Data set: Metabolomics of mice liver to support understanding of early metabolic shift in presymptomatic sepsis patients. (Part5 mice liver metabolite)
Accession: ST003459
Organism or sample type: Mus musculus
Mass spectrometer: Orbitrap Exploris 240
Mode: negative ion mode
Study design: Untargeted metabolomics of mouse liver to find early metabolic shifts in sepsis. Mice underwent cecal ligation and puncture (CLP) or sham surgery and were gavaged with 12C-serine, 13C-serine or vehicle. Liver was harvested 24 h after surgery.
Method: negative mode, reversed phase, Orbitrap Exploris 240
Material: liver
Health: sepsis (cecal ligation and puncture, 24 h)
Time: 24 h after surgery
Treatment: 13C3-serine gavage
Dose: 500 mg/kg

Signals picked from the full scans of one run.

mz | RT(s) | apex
199.043 | 420 | 1.1e5
196.025 | 420 | 8.0e4
685.487 | 420 | 7.9e4
443.288 | 420 | 6.0e4
380.213 | 420 | 5.5e4
799.403 | 421 | 2.3e5
350.151 | 421 | 1.8e5
415.235 | 421 | 1.5e5
429.272 | 421 | 1.2e5
500.309 | 421 | 1.0e5
103.040 | 421 | 9.0e4
624.372 | 421 | 8.3e4
612.268 | 421 | 7.7e4
163.040 | 421 | 6.4e4
111.082 | 421 | 6.2e4
738.368 | 421 | 6.1e4
476.252 | 421 | 5.2e4
611.378 | 421 | 5.1e4
543.316 | 421 | 5.0e4
244.985 | 421 | 2.5e5
180.989 | 421 | 1.3e5
629.363 | 421 | 1.1e5
468.283 | 421 | 1.1e5
137.024 | 421 | 9.2e4
644.345 | 421 | 5.5e4
439.293 | 422 | 2.1e5
606.399 | 422 | 1.4e5
559.292 | 422 | 1.1e5
261.134 | 422 | 1.0e5
229.108 | 422 | 9.3e4
488.205 | 423 | 3.7e5
660.808 | 423 | 8.6e4
253.919 | 423 | 6.4e4
241.054 | 423 | 5.4e4
798.419 | 423 | 2.7e5
611.342 | 423 | 1.0e5
157.087 | 423 | 8.6e4
445.246 | 423 | 5.5e4
225.008 | 423 | 5.0e4
563.234 | 424 | 3.8e5
